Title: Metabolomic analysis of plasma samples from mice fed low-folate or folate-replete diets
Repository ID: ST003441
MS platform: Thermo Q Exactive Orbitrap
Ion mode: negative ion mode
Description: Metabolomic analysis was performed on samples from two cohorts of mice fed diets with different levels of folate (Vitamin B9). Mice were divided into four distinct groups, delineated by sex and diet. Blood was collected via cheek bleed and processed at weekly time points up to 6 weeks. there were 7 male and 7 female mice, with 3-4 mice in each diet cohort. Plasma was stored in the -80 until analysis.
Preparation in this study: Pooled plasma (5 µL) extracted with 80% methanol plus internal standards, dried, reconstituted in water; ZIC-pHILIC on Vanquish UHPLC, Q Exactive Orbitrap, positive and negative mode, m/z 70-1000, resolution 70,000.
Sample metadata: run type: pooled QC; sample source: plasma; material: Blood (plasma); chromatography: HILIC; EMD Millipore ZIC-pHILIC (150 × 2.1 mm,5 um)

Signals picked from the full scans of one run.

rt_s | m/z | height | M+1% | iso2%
1083 | 171.961 | 4.0e4 | - | -
1083 | 310.936 | 3.6e4 | - | -
1083 | 190.955 | 3.6e4 | - | -
1083 | 905.695 | 2.7e4 | - | -
1083 | 277.925 | 2.4e4 | - | -
1083 | 240.950 | 2.2e4 | - | -
1084 | 272.922 | 1.3e5 | - | -
1084 | 950.693 | 1.2e5 | - | -
1084 | 348.388 | 1.0e5 | - | -
1084 | 246.943 | 9.5e4 | - | -
1084 | 686.281 | 8.4e4 | 77 | -
1084 | 864.725 | 7.6e4 | - | -
1084 | 873.718 | 6.9e4 | - | -
1084 | 758.760 | 6.6e4 | - | -
1084 | 580.314 | 5.4e4 | - | -
1084 | 270.943 | 5.1e4 | - | -
1084 | 91.640 | 5.0e4 | - | -
1084 | 182.989 | 4.7e4 | - | -
1084 | 860.721 | 4.3e4 | - | -
1084 | 760.755 | 3.3e4 | - | -
1084 | 984.180 | 3.3e4 | - | -
1084 | 306.922 | 3.0e4 | - | -
1084 | 966.352 | 2.8e4 | - | -
1084 | 887.713 | 2.8e4 | 81 | -
1084 | 794.733 | 2.5e4 | - | -
1084 | 99.007 | 2.3e4 | - | -
1084 | 107.050 | 2.0e4 | - | -
1084 | 87.974 | 1.7e4 | - | -
1084 | 482.872 | 1.6e4 | - | -
1085 | 401.371 | 1.1e5 | - | -
1085 | 526.829 | 1.1e5 | - | -
1085 | 739.263 | 9.3e4 | - | -
1085 | 825.064 | 7.5e4 | 79 | -
1085 | 767.753 | 7.5e4 | 74 | -
1085 | 754.422 | 5.0e4 | 146 | -
1085 | 795.409 | 3.7e4 | - | -
1085 | 931.028 | 3.4e4 | - | -
1085 | 865.377 | 2.9e4 | - | -
1085 | 909.371 | 2.7e4 | - | -
1085 | 103.414 | 2.4e4 | - | -
1085 | 70.313 | 1.7e4 | - | -
1085 | 100.002 | 1.7e4 | - | -
1085 | 966.686 | 1.7e4 | - | -
1086 | 202.953 | 1.3e5 | - | -
1086 | 145.984 | 9.6e4 | - | -
1086 | 719.267 | 8.2e4 | 88 | -
1086 | 696.775 | 7.3e4 | - | -
1086 | 789.743 | 7.3e4 | 72 | -
1086 | 162.953 | 6.3e4 | - | -
1086 | 633.297 | 6.3e4 | - | -
1086 | 803.074 | 6.0e4 | 79 | -
1086 | 898.211 | 5.8e4 | 70 | -
1086 | 878.713 | 4.9e4 | - | -
1086 | 957.187 | 4.7e4 | - | -
1086 | 442.866 | 4.0e4 | - | -
1086 | 219.172 | 3.9e4 | - | -
1086 | 82.087 | 2.3e4 | - | -
1086 | 759.412 | 2.3e4 | - | -
1086 | 480.854 | 2.1e4 | - | -
1086 | 290.030 | 2.0e4 | - | -
1086 | 428.853 | 2.0e4 | - | -
1086 | 845.398 | 2.0e4 | - | -
1086 | 810.075 | 1.9e4 | - | -
1086 | 185.119 | 1.7e4 | - | -
1087 | 314.901 | 9.8e4 | - | -
1087 | 204.971 | 9.2e4 | - | -
1087 | 845.230 | 8.0e4 | - | -
1087 | 838.398 | 7.4e4 | - | -
1087 | 719.099 | 7.0e4 | - | -
1087 | 772.750 | 6.6e4 | - | -
1087 | 944.028 | 6.5e4 | - | -
1087 | 560.318 | 6.0e4 | 65 | -
1087 | 860.387 | 5.8e4 | - | -
1087 | 732.762 | 4.1e4 | - | -
1087 | 188.931 | 3.5e4 | - | -
1087 | 951.195 | 3.4e4 | - | -
1087 | 944.362 | 2.9e4 | - | -
1087 | 295.406 | 2.9e4 | - | -
1087 | 314.919 | 2.7e4 | - | -
1087 | 694.768 | 2.7e4 | - | -
1087 | 400.842 | 2.6e4 | - | -
1087 | 256.927 | 2.3e4 | - | -
1087 | 760.085 | 1.9e4 | - | -
1087 | 76.200 | 1.8e4 | - | -
1087 | 419.868 | 1.6e4 | - | -
1088 | 966.018 | 9.3e4 | - | -
1088 | 125.900 | 8.8e4 | - | -
1088 | 983.678 | 8.5e4 | - | -
1088 | 613.302 | 6.5e4 | - | -
1088 | 580.815 | 5.8e4 | - | -
1088 | 852.718 | 5.8e4 | - | -
1088 | 484.852 | 5.0e4 | - | -
1088 | 931.196 | 4.8e4 | 174 | -
1088 | 190.944 | 4.7e4 | - | -
1088 | 735.756 | 4.5e4 | - | -
1088 | 266.930 | 4.3e4 | - | -
1088 | 683.778 | 4.0e4 | - | -
1088 | 874.051 | 3.3e4 | - | -
1088 | 313.918 | 3.2e4 | - | -
1088 | 830.728 | 3.0e4 | - | -
1088 | 730.091 | 2.1e4 | - | -
1088 | 186.973 | 2.0e4 | - | -
1088 | 198.866 | 2.0e4 | - | -
1090 | 652.792 | 9.0e4 | 27 | -
1090 | 792.247 | 7.6e4 | 75 | -
1090 | 825.232 | 7.5e4 | - | -
1090 | 904.203 | 5.5e4 | - | -
1090 | 739.763 | 5.5e4 | - | -
1090 | 896.042 | 5.1e4 | - | -
1090 | 134.986 | 3.4e4 | - | -
1090 | 914.702 | 2.8e4 | - | -
1090 | 719.433 | 2.4e4 | - | -
1090 | 437.859 | 2.1e4 | - | -
1090 | 200.174 | 2.0e4 | - | -
1091 | 841.725 | 5.4e4 | - | -
1091 | 376.908 | 3.0e4 | - | -
1091 | 416.900 | 2.6e4 | - | -
1091 | 900.698 | 2.5e4 | - | -
1092 | 866.720 | 3.7e4 | - | -
1092 | 885.700 | 2.8e4 | - | -
1092 | 787.403 | 2.4e4 | - | -
1092 | 768.741 | 2.2e4 | - | -
1092 | 727.765 | 2.1e4 | - | -
1092 | 822.725 | 2.1e4 | - | -
1093 | 114.936 | 6.5e4 | - | -
1093 | 746.750 | 5.3e4 | - | -
1093 | 808.064 | 5.0e4 | - | -
1093 | 693.767 | 4.3e4 | - | -
1093 | 779.735 | 4.1e4 | 58 | -
1093 | 364.874 | 4.1e4 | - | -
1093 | 567.803 | 3.2e4 | - | -
1093 | 830.054 | 3.1e4 | - | -
1093 | 832.714 | 2.9e4 | - | -
1093 | 372.894 | 2.8e4 | - | -
1093 | 629.790 | 2.8e4 | - | -
1093 | 662.771 | 2.2e4 | - | -
1093 | 843.387 | 1.9e4 | - | -
1094 | 125.900 | 9.6e4 | - | -
1094 | 548.817 | 2.8e4 | - | -
1094 | 523.822 | 2.8e4 | - | -
1094 | 743.745 | 2.7e4 | - | -
1094 | 821.722 | 2.4e4 | - | -
1094 | 796.728 | 2.4e4 | - | -
1094 | 462.850 | 2.4e4 | - | -
1094 | 470.844 | 2.3e4 | - | -
1094 | 149.098 | 1.8e4 | - | -
1094 | 523.940 | 1.5e4 | - | -
1096 | 710.779 | 4.2e4 | - | -
1096 | 587.799 | 3.3e4 | - | -
1096 | 816.742 | 3.3e4 | - | -
1096 | 568.816 | 3.1e4 | - | -
1096 | 556.808 | 3.0e4 | - | -
1096 | 478.859 | 2.4e4 | - | -
1096 | 690.765 | 2.1e4 | - | -
1096 | 674.783 | 1.7e4 | - | -
1097 | 640.783 | 6.2e4 | - | -
1097 | 673.770 | 4.3e4 | - | -
1097 | 571.826 | 4.3e4 | - | -
1097 | 373.886 | 3.8e4 | - | -
1097 | 730.774 | 3.7e4 | - | -
1097 | 609.792 | 3.1e4 | - | -
1097 | 657.795 | 3.1e4 | - | -
1097 | 677.792 | 3.0e4 | - | -
1097 | 515.832 | 2.7e4 | - | -
1097 | 763.763 | 2.6e4 | - | -
1097 | 418.867 | 2.4e4 | - | -
1097 | 483.948 | 2.3e4 | - | -
1097 | 488.829 | 2.0e4 | - | -
1097 | 477.837 | 2.0e4 | - | -
1097 | 589.914 | 1.7e4 | - | -
1098 | 392.882 | 1.2e5 | - | -
1098 | 840.707 | 5.9e4 | - | -
1098 | 624.808 | 5.0e4 | - | -
1098 | 914.723 | 4.9e4 | - | -
1098 | 551.828 | 4.5e4 | - | -
1098 | 604.812 | 4.5e4 | - | -
1098 | 336.890 | 3.7e4 | - | -
1098 | 836.741 | 2.6e4 | - | -
1098 | 518.842 | 2.2e4 | - | -
1098 | 461.838 | 2.1e4 | - | -
1098 | 391.869 | 1.7e4 | - | -
1098 | 241.218 | 1.5e4 | - | -
1099 | 359.896 | 1.1e5 | - | -
1099 | 408.856 | 1.0e5 | - | -
1099 | 339.900 | 7.7e4 | - | -
1099 | 375.870 | 6.2e4 | - | -
1099 | 808.758 | 5.9e4 | - | -
1099 | 355.873 | 5.1e4 | - | -
1099 | 562.801 | 4.5e4 | - | -
1099 | 734.739 | 3.8e4 | - | -
1099 | 946.671 | 3.5e4 | - | -
1099 | 303.903 | 2.7e4 | - | -
1099 | 389.872 | 2.7e4 | - | -
1099 | 702.792 | 2.2e4 | - | -
1099 | 668.766 | 2.2e4 | - | -
1099 | 534.816 | 1.9e4 | - | -
1099 | 434.844 | 1.9e4 | - | -
1099 | 234.945 | 1.5e4 | - | -
1101 | 424.888 | 1.1e5 | - | -
1101 | 596.825 | 7.3e4 | - | -
1101 | 490.859 | 7.1e4 | - | -
1101 | 286.917 | 5.0e4 | - | -
1101 | 394.852 | 3.3e4 | - | -
1101 | 425.850 | 2.5e4 | - | -
1101 | 352.895 | 1.7e4 | - | -
1101 | 596.788 | 1.7e4 | - | -
1101 | 383.894 | 1.6e4 | - | -
1101 | 331.913 | 1.6e4 | - | -
1102 | 522.807 | 7.3e4 | - | -
1102 | 628.774 | 6.0e4 | - | -
1102 | 530.852 | 4.6e4 | - | -
1102 | 792.782 | 2.4e4 | - | -
1102 | 376.890 | 1.9e4 | - | -
1102 | 580.851 | 1.7e4 | - | -
1102 | 317.922 | 1.5e4 | - | -
1103 | 296.941 | 4.1e4 | - | -
1103 | 351.909 | 2.9e4 | - | -
1103 | 662.761 | 2.0e4 | - | -
1104 | 456.835 | 1.3e5 | - | -
1104 | 252.951 | 7.0e4 | - | -
1104 | 408.914 | 2.5e4 | - | -
1104 | 750.715 | 2.2e4 | - | -
1104 | 474.886 | 1.8e4 | - | -
1104 | 388.867 | 1.6e4 | - | -
1104 | 962.643 | 1.5e4 | - | -
1104 | 363.861 | 1.5e4 | - | -
1104 | 490.823 | 1.5e4 | - | -
1105 | 368.921 | 4.3e4 | - | -
1105 | 302.949 | 4.2e4 | - | -
1105 | 450.830 | 2.5e4 | - | -
1105 | 236.977 | 2.3e4 | - | -
1105 | 856.679 | 1.8e4 | - | -
1107 | 538.781 | 5.1e4 | - | -
1107 | 196.985 | 3.6e4 | - | -
1107 | 644.748 | 2.4e4 | - | -
1107 | 211.958 | 2.3e4 | - | -
1107 | 288.896 | 1.8e4 | - | -
1108 | 472.809 | 7.8e4 | - | -
1108 | 312.876 | 3.6e4 | - | -
1108 | 262.957 | 2.5e4 | - | -
1108 | 424.830 | 2.0e4 | - | -
1108 | 125.005 | 1.9e4 | - | -
1108 | 572.770 | 1.8e4 | - | -
1108 | 284.899 | 1.7e4 | - | -
1108 | 458.832 | 1.7e4 | - | -
1108 | 684.742 | 1.6e4 | - | -
1108 | 469.825 | 1.5e4 | - | -
1109 | 418.841 | 2.4e4 | - | -
1109 | 352.869 | 2.0e4 | - | -
1109 | 230.931 | 2.0e4 | - | -
1109 | 660.721 | 2.0e4 | - | -
1109 | 227.932 | 1.8e4 | - | -
1109 | 477.812 | 1.7e4 | - | -
1109 | 498.798 | 1.6e4 | - | -
1109 | 656.756 | 1.5e4 | - | -
1110 | 766.688 | 1.7e4 | - | -
1110 | 588.744 | 1.5e4 | - | -
1111 | 200.942 | 5.8e4 | - | -
1111 | 222.924 | 3.9e4 | - | -
1111 | 578.775 | 2.4e4 | - | -
1111 | 466.805 | 2.3e4 | - | -
1111 | 131.013 | 2.1e4 | - | -
1113 | 488.783 | 6.2e4 | - | -
1113 | 114.936 | 4.9e4 | - | -
1113 | 554.757 | 3.8e4 | - | -
1113 | 594.749 | 3.0e4 | - | -
1113 | 676.697 | 2.4e4 | - | -
1113 | 309.878 | 1.8e4 | - | -
1113 | 566.764 | 1.8e4 | - | -
1113 | 474.807 | 1.7e4 | - | -
1113 | 798.638 | 1.6e4 | - | -
1113 | 544.782 | 1.5e4 | - | -
1114 | 448.791 | 1.2e5 | - | -
1114 | 139.976 | 8.0e4 | - | -
1114 | 262.878 | 4.7e4 | - | -
1114 | 328.850 | 4.6e4 | - | -
1114 | 154.916 | 4.5e4 | - | -
1114 | 384.817 | 3.6e4 | - | -
1114 | 570.730 | 3.0e4 | - | -
1114 | 162.948 | 2.7e4 | - | -
1114 | 320.844 | 1.9e4 | - | -
1114 | 97.984 | 1.5e4 | - | -
1114 | 344.865 | 1.5e4 | - | -
1115 | 156.952 | 1.1e5 | - | -
1115 | 246.905 | 4.8e4 | - | -
1115 | 206.912 | 4.0e4 | - | -
1115 | 198.906 | 4.0e4 | - | -
1115 | 344.824 | 3.8e4 | - | -
1115 | 368.843 | 3.2e4 | - | -
1115 | 278.853 | 3.1e4 | - | -
1115 | 466.763 | 3.0e4 | - | -
1115 | 450.789 | 3.0e4 | - | -
1115 | 520.731 | 2.4e4 | - | -
1115 | 74.968 | 2.3e4 | - | -
1115 | 400.791 | 2.2e4 | - | -
1115 | 490.781 | 1.9e4 | - | -
1115 | 216.916 | 1.8e4 | - | -
1115 | 140.940 | 1.8e4 | - | -
1116 | 398.793 | 6.7e4 | - | -
1116 | 182.932 | 6.1e4 | - | -
1116 | 358.800 | 5.8e4 | - | -
1116 | 504.757 | 3.9e4 | - | -
1116 | 238.860 | 3.0e4 | - | -
1116 | 480.738 | 2.9e4 | - | -
1116 | 434.815 | 2.6e4 | - | -
1116 | 292.828 | 2.4e4 | - | -
1116 | 586.704 | 2.3e4 | - | -
1116 | 414.767 | 2.2e4 | - | -
1116 | 360.799 | 1.8e4 | - | -
1116 | 180.933 | 1.5e4 | - | -
1116 | 360.827 | 1.5e4 | - | -
1116 | 409.932 | 1.4e4 | - | -
1118 | 236.862 | 1.3e5 | - | -
1118 | 464.765 | 6.8e4 | - | -
1118 | 235.122 | 3.4e4 | - | -
1118 | 482.778 | 2.8e4 | - | -
1118 | 172.918 | 2.5e4 | - | -
1118 | 514.773 | 1.6e4 | - | -
1118 | 610.725 | 1.6e4 | - | -
1118 | 416.807 | 1.5e4 | - | -
1119 | 222.886 | 8.2e4 | - | -
1119 | 304.870 | 1.7e4 | - | -
1120 | 582.738 | 1.8e4 | - | -
1121 | 560.757 | 2.1e4 | - | -
1121 | 460.799 | 1.6e4 | - | -
1121 | 205.917 | 1.5e4 | - | -
1121 | 360.839 | 1.5e4 | - | -
1121 | 426.799 | 1.5e4 | - | -
1122 | 262.904 | 2.3e4 | - | -
1124 | 344.854 | 2.8e4 | - | -
1124 | 410.825 | 2.1e4 | - | -
1124 | 254.875 | 1.6e4 | - | -
1124 | 343.960 | 1.5e4 | - | -
1125 | 245.910 | 1.8e4 | - | -
1126 | 498.799 | 1.9e4 | - | -
1126 | 270.894 | 1.9e4 | - | -
1127 | 433.950 | 1.7e4 | - | -
1127 | 492.793 | 1.4e4 | - | -
1128 | 125.900 | 6.3e4 | - | -
1131 | 154.063 | 1.6e4 | - | -
1131 | 179.057 | 1.4e4 | - | -
1133 | 442.834 | 1.6e4 | - | -
1135 | 528.808 | 1.5e4 | - | -
1136 | 282.911 | 1.7e4 | - | -
1141 | 125.900 | 5.7e4 | - | -
1142 | 157.910 | 2.6e4 | - | -
1143 | 172.952 | 1.5e4 | - | -
1147 | 114.936 | 5.5e4 | - | -
1148 | 219.187 | 1.8e4 | - | -
1149 | 94.984 | 2.3e4 | - | -
1149 | 79.957 | 2.0e4 | - | -
1150 | 278.894 | 1.6e4 | - | -
1150 | 210.078 | 1.5e4 | - | -
1150 | 251.166 | 1.4e4 | - | -
1161 | 125.900 | 5.6e4 | - | -
1164 | 134.973 | 6.6e4 | - | -
1172 | 311.169 | 1.5e4 | - | -
1176 | 172.952 | 1.9e4 | - | -
1178 | 114.936 | 5.2e4 | - | -
1189 | 114.936 | 5.3e4 | - | -
1194 | 296.876 | 1.5e4 | - | -
